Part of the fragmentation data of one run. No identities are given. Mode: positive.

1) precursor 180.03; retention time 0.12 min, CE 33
163.08 100
132.98 58
133.96 52
161.95 18
135.08 15
132.24 15
160.95 13
151.07 7
146.97 5
122.98 4
152.05 3
180.03 3

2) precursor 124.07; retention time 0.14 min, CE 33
106.87 100
123.96 58
67.90 6
95.04 3
78.77 2

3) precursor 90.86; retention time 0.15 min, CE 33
90.87 100
72.86 11
61.94 2
72.00 1

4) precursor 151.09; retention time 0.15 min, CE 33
123.06 100
131.82 58
132.84 42
150.96 31
124.09 16
122.02 15
131.21 6
106.85 5
88.98 5
134.01 5
109.00 4
104.97 4

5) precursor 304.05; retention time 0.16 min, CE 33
286.86 100
199.08 22
285.83 6

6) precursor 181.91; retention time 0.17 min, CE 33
134.05 100
132.97 50
135.04 41
163.97 21
163.21 8
136.03 4
162.03 4
165.11 3

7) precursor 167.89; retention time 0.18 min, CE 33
149.94 100
151.14 52
149.04 44
120.92 37
140.09 23
121.88 16
139.09 13
134.95 8
123.01 5
83.84 4
168.00 4
130.91 3
129.98 3
107.05 2
131.81 2
124.96 2
97.02 2

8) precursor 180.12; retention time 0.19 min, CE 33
162.95 100
133.96 98
133.01 80
135.04 27
161.93 20
160.89 12
132.01 10
150.98 6
122.98 5
146.83 4
180.20 3

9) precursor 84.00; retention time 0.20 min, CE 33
83.91 100
83.23 8

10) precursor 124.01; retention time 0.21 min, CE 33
106.96 100
123.89 64
67.90 7
105.97 5
94.90 3
78.94 3

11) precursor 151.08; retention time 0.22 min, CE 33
123.06 100
131.81 60
132.94 38
151.04 34
124.02 17
122.09 12
131.17 7
107.02 5
88.96 5
108.86 5
105.02 4
134.03 4
103.89 2

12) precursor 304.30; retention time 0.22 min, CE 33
286.82 100
199.13 15
286.21 11

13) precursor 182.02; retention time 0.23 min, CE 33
134.01 100
133.01 44
134.97 39
163.88 30
135.98 6
162.93 6
164.98 5
161.92 3
104.88 2

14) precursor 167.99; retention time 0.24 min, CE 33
149.93 100
151.06 54
149.17 54
120.88 35
140.01 23
121.89 16
139.00 12
123.07 6
167.88 5
134.93 4
131.91 2
84.82 2
83.90 2
107.11 2

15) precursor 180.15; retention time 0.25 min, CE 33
163.03 100
134.02 93
132.92 71
134.92 24
162.00 15
160.92 13
132.07 10
123.00 5
150.97 4
180.01 3
147.02 3
152.09 3

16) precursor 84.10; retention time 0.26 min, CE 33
83.83 100
57.02 1

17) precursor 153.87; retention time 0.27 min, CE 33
135.75 100
134.82 25
109.00 7
106.83 7
124.97 7
120.94 6
94.91 5
136.93 5
153.98 4
125.86 3

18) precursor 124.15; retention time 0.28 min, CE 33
106.97 100
123.95 53
67.78 6
105.93 4
94.75 3
78.94 2

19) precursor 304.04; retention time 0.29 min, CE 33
286.92 100
198.99 19
286.10 8
285.38 4

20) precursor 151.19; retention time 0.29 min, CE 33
123.02 100
131.78 45
132.99 35
151.05 28
124.04 18
122.06 13
106.91 6
133.95 5
89.03 5
108.89 4
105.01 3

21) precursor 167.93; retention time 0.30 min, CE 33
149.91 100
151.04 50
121.09 39
148.97 33
139.99 24
121.95 18
138.94 11
123.12 6
134.78 5
168.02 3
83.99 3
131.07 2
109.01 2
131.88 2
124.03 2

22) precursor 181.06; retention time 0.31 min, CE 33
134.05 100
133.10 58
163.04 35
135.08 23
161.98 7
132.16 7
164.15 6
161.04 2

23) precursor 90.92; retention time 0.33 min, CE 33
90.95 100
72.84 16

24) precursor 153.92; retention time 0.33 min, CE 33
135.81 100
134.92 27
124.81 8
106.97 7
109.06 7
121.04 5
137.01 4
153.94 4
94.81 4

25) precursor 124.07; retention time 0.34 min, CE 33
106.90 100
123.96 56
67.81 6
95.13 3
78.78 2

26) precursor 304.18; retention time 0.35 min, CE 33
286.90 100
199.13 16
286.20 12

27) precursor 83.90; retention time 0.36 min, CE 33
83.79 100
82.83 5

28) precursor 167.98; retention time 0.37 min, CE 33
149.91 100
150.95 52
120.94 32
148.87 28
140.12 22
122.06 16
138.81 10
123.02 5
167.95 3
135.06 3
84.00 2
106.91 2
130.00 2
84.97 2

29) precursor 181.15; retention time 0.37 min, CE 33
134.00 100
133.05 66
163.09 33
135.05 30
162.16 9
164.18 6
132.06 5
136.06 3
148.98 3
161.05 2

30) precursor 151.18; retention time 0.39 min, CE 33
122.97 100
131.85 43
132.91 35
150.95 29
124.04 17
122.04 13
133.99 5
106.92 5
108.87 4
88.96 4
104.93 3
104.10 2

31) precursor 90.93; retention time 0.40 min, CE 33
90.85 100
72.84 17
61.93 1
73.97 1

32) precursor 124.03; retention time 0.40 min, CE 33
106.94 100
123.91 52
67.83 7
105.96 5
94.85 3
78.81 3

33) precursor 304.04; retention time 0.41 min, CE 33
286.87 100
199.16 21
285.52 4
111.14 2

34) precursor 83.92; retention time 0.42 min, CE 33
83.84 100
83.11 7

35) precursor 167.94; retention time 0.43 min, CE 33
149.85 100
150.96 72
149.05 44
120.87 41
140.10 28
121.95 17
138.99 15
123.08 7
134.93 6
83.80 4
107.01 4
124.97 3
168.08 3
130.00 3
148.16 3
84.86 3
131.02 3

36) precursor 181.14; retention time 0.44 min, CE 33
134.04 100
132.99 63
163.02 34
135.07 30
161.97 7
164.06 6
132.01 5
136.09 3
160.87 3

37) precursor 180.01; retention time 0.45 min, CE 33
163.09 100
133.07 56
134.03 44
161.97 19
135.19 15
160.98 13
131.99 10
151.01 6
123.10 4
146.69 4
152.02 3
180.07 3

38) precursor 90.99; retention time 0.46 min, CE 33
90.95 100
72.85 17
61.92 2
72.01 1
73.90 1

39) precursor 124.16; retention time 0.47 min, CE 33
106.99 100
123.86 58
67.75 7
95.02 2
78.89 2

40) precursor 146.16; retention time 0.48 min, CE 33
129.00 100
71.86 44
74.85 24
112.07 14
146.07 6
57.99 3
126.96 3

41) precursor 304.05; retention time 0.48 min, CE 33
286.87 100
199.08 18
285.39 3
111.03 2

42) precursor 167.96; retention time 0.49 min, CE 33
149.99 100
151.07 61
149.21 48
120.99 42
140.02 28
121.87 20
138.94 13
148.42 8
123.00 6
168.01 5
134.94 4
131.07 4
83.80 3
131.91 3
125.03 3
106.84 2

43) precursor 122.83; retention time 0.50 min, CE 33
122.90 100
104.88 64
103.92 10
94.96 7
78.89 5
105.96 3
93.87 2
80.98 2

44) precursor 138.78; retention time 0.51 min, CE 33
120.83 100
139.07 23
119.84 11
95.02 8
92.88 7
129.65 6
68.87 5
111.06 4
82.93 3
96.94 3
109.94 3
93.92 2

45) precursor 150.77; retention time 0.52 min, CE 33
132.82 100
150.96 7
131.97 7
122.94 7

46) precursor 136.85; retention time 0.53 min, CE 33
137.04 100
92.97 52
117.91 42
118.88 33
108.98 22
94.98 12
88.79 10
107.86 7
80.85 7
89.88 6
90.96 5
100.81 3
121.91 2
119.99 2
99.88 2
102.89 2
104.85 2

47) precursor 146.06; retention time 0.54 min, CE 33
129.02 100
71.85 44
74.87 25
112.08 13
146.09 4
57.88 3

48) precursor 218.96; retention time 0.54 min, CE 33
200.88 100
218.72 49

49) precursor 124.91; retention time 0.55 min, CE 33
106.83 100
124.90 93
106.12 9
80.57 8
96.22 7
84.77 6
92.91 5
111.39 5
98.84 3

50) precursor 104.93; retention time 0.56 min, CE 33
86.80 100
104.92 51

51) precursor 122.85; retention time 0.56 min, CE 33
104.82 100
122.93 5

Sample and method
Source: Nicotiana tabacum
This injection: material: leaf; strain: White Burley; method: LC-MS positive ion mode, Thermo LTQ
Project: M-CMV infected Nicotiana tabacum
